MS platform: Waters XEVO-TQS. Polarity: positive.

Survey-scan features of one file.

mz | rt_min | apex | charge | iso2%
304.804 | 6.26 | 2.8e6 | - | -
311.653 | 6.26 | 2.8e6 | - | -
790.027 | 6.32 | 6.8e6 | - | -
264.993 | 6.32 | 3.6e6 | - | -
311.717 | 6.32 | 3.5e6 | - | -
345.512 | 6.32 | 3.3e6 | - | -
336.615 | 6.32 | 3.2e6 | - | -
260.641 | 6.32 | 3.1e6 | - | -
330.854 | 6.32 | 3.1e6 | - | -
345.448 | 6.32 | 3.0e6 | - | -
333.543 | 6.32 | 2.9e6 | - | -
305.124 | 6.32 | 2.8e6 | - | -
472.754 | 6.32 | 2.4e6 | - | -
774.666 | 6.37 | 6.3e6 | - | -
359.849 | 6.37 | 6.0e6 | - | -
333.095 | 6.37 | 4.0e6 | - | -
330.982 | 6.37 | 3.5e6 | - | -
262.817 | 6.37 | 3.0e6 | - | -
330.662 | 6.37 | 3.0e6 | - | -
315.173 | 6.37 | 2.6e6 | - | -
796.812 | 6.42 | 7.7e6 | - | -
402.860 | 6.42 | 3.2e6 | - | -
360.873 | 6.42 | 3.1e6 | - | -
275.106 | 6.42 | 3.1e6 | - | -
191.131 | 6.42 | 3.0e6 | - | -
260.833 | 6.42 | 2.8e6 | - | -
280.930 | 6.42 | 2.8e6 | - | -
431.983 | 6.42 | 2.7e6 | - | -
329.766 | 6.48 | 4.1e6 | - | -
302.180 | 6.48 | 3.9e6 | - | -
345.576 | 6.48 | 3.5e6 | - | -
330.150 | 6.48 | 3.2e6 | - | -
472.818 | 6.48 | 3.0e6 | - | -
287.075 | 6.48 | 3.0e6 | - | -
402.284 | 6.48 | 2.9e6 | - | -
350.760 | 6.48 | 2.9e6 | - | -
260.577 | 6.48 | 2.8e6 | - | -
414.893 | 6.48 | 2.4e6 | - | -
394.540 | 6.48 | 2.4e6 | - | -
280.802 | 6.53 | 4.4e6 | - | -
